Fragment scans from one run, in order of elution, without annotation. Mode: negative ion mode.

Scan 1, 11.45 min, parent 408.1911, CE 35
183.0120 97
184.0156 54
304.9824 32
339.1999 247
340.2031 999
341.1941 84

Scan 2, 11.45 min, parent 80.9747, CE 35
50.0875 835
55.0022 859
55.7073 796
66.6221 880
70.7725 999

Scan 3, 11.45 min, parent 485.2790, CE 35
78.9588 51
152.9955 318
153.9987 67
154.9996 64
183.0115 40
227.0326 35
255.2328 666
256.2363 738
257.2392 708
268.0412 24
339.1996 174
340.2029 47
340.9822 40
485.2786 999

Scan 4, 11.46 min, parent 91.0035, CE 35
58.4588 851
61.8337 999
80.3978 930

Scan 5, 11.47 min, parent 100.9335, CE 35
53.0427 965
54.5714 968
58.5075 827
58.7287 943
67.6733 999
68.8604 992
70.8721 939

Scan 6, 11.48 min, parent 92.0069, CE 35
50.0024 879
59.0797 961
62.4282 999
70.6165 879
72.0027 931

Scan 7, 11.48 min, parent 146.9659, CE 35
61.9881 999

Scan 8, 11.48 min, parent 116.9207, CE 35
73.0290 70
99.9255 999
100.9255 68
114.0622 23

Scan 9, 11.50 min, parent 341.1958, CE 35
119.0499 11
172.0004 13
183.0119 120
184.0153 136
185.0078 442
185.0167 78
186.0166 20
199.0236 12
200.0311 9
216.9894 15
236.9959 10
341.1938 999

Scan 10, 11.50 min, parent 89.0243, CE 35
52.0983 105
55.0759 131
56.1983 114
56.4322 114
56.4910 151
58.7482 115
71.6601 118
72.3056 122
73.7762 113
89.0241 999

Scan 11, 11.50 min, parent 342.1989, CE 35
183.0119 16
184.0154 45
185.0078 287
185.0166 53
185.7973 9
186.0106 143
203.0526 8
211.7628 9
216.9883 8
342.1980 999

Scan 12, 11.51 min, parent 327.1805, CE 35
61.9879 97
102.9486 124
146.9382 83
146.9611 34
174.9555 39
183.0117 147
184.0149 115
185.0078 474
185.0167 89
186.0155 66
191.9461 72
230.2065 37
242.9859 128
327.1808 999

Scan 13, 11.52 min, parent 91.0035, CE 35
52.1460 999
55.3729 946
55.8090 966
56.5461 851

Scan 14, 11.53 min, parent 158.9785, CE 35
58.0683 34
68.9954 117
71.9072 36
86.9933 100
102.9885 999
118.9838 40
130.9834 642
141.8768 39
152.0547 34

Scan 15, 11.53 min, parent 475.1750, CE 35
183.0119 29
339.1998 999
340.2031 76
407.1874 59

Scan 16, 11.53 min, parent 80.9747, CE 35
53.9193 863
53.9655 999
68.9986 879

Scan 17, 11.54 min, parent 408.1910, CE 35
183.0119 108
184.0145 38
304.9824 31
339.1998 263
340.2031 999
341.1969 70

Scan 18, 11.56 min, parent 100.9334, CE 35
57.0002 918
59.0374 911
60.2529 999

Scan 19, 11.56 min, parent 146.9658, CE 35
61.9881 999

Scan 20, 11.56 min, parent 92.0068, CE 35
50.0371 832
50.3078 782
56.4087 775
56.7555 944
59.2214 747
63.6280 999
64.1784 866
66.4254 828
67.7164 897

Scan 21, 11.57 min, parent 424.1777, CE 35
61.9881 93
150.0022 29
158.9781 20
174.9556 73
183.0118 65
184.0195 26
288.9364 53
339.1998 999
340.2032 116
424.1783 94

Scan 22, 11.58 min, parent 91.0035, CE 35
53.7268 728
62.5576 766
69.5963 808
69.7826 717
70.9681 792
75.3864 812
78.4241 761
82.8254 999

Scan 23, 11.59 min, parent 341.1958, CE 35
183.0119 98
184.0146 88
185.0078 323
185.0165 47
186.0158 111
186.0247 19
199.0231 7
216.9891 17
236.9954 12
341.1971 999

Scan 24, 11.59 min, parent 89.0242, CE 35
50.8011 122
62.5377 112
63.1520 108
74.8072 114
84.0720 121
89.0241 999

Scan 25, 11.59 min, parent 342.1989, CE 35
88.1206 12
90.1117 12
109.1419 11
112.9850 10
144.0296 14
183.0117 31
184.0154 42
185.0078 212
185.0169 37
186.0115 72
186.0237 13
187.0188 43
187.0272 12
342.1979 999

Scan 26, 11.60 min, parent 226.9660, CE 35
68.0693 35
70.9985 58
86.9934 136
92.9955 524
102.9884 431
114.9884 77
130.9833 999
142.9923 468
158.9783 350
162.9986 258
186.9985 39

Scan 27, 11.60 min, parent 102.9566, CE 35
54.2197 814
54.8684 782
55.2528 885
59.5005 932
60.9579 866
74.9617 977
77.4763 872
79.7857 876
84.7121 999
86.9210 983
99.2360 876

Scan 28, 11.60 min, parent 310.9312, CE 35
146.9609 117
170.0039 25
174.9558 146
183.0119 999
184.0197 144
197.0277 35

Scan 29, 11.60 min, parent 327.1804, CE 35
61.9881 135
102.9483 98
146.9382 81
146.9606 41
150.0008 45
163.9508 40
183.0124 134
184.0152 125
185.0078 393
185.0168 78
186.0154 73
191.9458 141
242.9866 200
327.1779 999

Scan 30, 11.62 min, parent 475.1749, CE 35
339.1999 999
340.2034 67
407.1873 75

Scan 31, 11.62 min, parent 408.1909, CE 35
61.9880 22
183.0117 64
184.0199 21
304.9834 62
339.1998 253
340.2031 999
341.1970 54

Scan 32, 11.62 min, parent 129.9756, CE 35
61.9881 999
100.9332 25

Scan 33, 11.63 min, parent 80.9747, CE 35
51.2559 911
59.2229 806
64.3048 999
70.6978 806
77.9104 834

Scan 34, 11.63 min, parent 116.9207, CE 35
73.0291 35
99.9255 999
100.9254 58

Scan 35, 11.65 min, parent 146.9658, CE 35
61.9881 999

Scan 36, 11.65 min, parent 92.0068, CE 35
59.1512 999
63.7559 822
67.4074 816
68.1655 801
69.3213 867
73.7802 836
83.6027 785

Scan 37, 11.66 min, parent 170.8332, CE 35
50.0651 87
61.0124 101
61.0449 85
61.9880 149
67.9322 115
102.9563 375
126.8806 999
170.8328 565

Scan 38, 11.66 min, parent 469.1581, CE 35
61.9880 25
62.9249 20
183.0116 58
184.0196 52
193.0686 25
305.0023 47
325.0063 27
339.1998 999
340.2026 69
441.1646 26
469.1573 321

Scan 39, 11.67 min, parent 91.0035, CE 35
52.9319 951
57.8580 974
59.2903 977
60.9278 999
78.4212 991

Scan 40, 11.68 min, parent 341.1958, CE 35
158.9782 8
183.0120 99
184.0144 74
185.0078 298
186.0157 131
186.0247 22
199.0230 14
213.0395 8
216.9891 54
236.9956 39
257.0021 9
290.2375 8
319.3389 9
341.1975 999

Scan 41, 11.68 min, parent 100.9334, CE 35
50.9197 763
56.5120 893
61.2154 675
63.3545 720
74.2540 710
82.7033 790
87.9383 783
92.7700 746
94.6999 999
99.2896 919

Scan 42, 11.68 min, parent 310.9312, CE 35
118.9660 32
146.9609 196
170.0042 30
174.9559 245
183.0119 999
184.0197 149
197.0278 31

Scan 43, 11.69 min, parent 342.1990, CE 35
61.9881 47
134.0940 36
185.0075 196
185.0168 71
186.0106 61
187.0184 57
234.0647 33
302.3312 37
303.9658 36
318.7425 37
323.7458 37
342.1982 999

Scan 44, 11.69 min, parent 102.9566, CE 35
50.6538 724
57.6153 612
58.8834 734
74.9614 999
88.1587 608
97.0678 601

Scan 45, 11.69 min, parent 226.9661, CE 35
70.9984 60
74.1049 32
78.9587 28
86.9932 120
92.9955 373
102.9884 453
114.9883 79
120.1270 30
130.9834 999
142.9924 323
143.8613 40
158.9783 372
162.9987 214
222.0768 28

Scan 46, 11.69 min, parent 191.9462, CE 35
61.9881 999
149.9794 47
149.9865 48
150.0022 59
163.9511 62
167.8937 39

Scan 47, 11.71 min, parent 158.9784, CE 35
64.9877 27
68.0459 29
68.9953 115
69.9591 29
86.9933 104
102.9885 999
117.0039 36
130.9834 699

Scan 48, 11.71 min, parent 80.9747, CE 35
50.0374 999
58.9324 906
60.0450 920
74.0611 787
77.0717 781

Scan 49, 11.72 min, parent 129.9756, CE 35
61.9881 999

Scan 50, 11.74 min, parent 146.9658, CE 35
61.9881 999

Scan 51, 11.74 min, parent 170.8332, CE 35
55.9072 77
61.9880 81
65.0369 64
102.9563 330
107.0201 72
126.8807 780
170.8330 999

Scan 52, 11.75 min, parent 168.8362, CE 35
60.0052 101
62.0335 101
90.0232 124
168.8361 999

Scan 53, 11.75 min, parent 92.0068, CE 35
52.0471 975
89.1008 928
90.1825 999

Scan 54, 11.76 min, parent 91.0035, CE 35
57.8087 845
67.0163 999
68.9729 917
69.7363 904
74.1682 848
82.7162 864

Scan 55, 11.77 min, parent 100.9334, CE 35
73.7592 999
75.5469 817
85.5524 765

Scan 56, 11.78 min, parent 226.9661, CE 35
70.9986 59
78.9586 54
86.9935 122
92.9956 375
98.0321 28
102.9884 386
114.9881 51
130.9833 999
142.9922 390
158.9782 425
162.9986 197
164.9270 37

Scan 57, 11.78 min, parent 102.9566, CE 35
56.3318 765
56.5073 772
60.4290 804
60.5979 933
67.4306 722
74.9615 999
86.3237 777
99.8373 805

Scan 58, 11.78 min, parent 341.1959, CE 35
54.0744 38
61.8868 43
61.9879 80
183.0117 90
184.0149 75
185.0079 366
185.0165 73
186.0154 80
216.9894 274
236.9955 169
257.0009 42
290.0642 44
331.0336 40
341.1931 999

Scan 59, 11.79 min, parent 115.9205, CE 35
56.3850 29
85.2466 28
85.6148 32
97.9307 33
98.2514 36
99.9255 999
115.9204 695

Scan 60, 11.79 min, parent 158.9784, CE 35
63.9638 37
68.9350 32
68.9953 152
75.0047 47
75.9153 33
86.9934 110
102.9885 999
105.8785 36
112.9853 45
130.9833 733

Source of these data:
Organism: Vibrio cholerae
Mass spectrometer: Thermo Fusion Orbitrap
This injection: genotype: wild type; material: bacterial cells; strain: N16961 background; method: rp neg; sample source: Bacterial origin
Title: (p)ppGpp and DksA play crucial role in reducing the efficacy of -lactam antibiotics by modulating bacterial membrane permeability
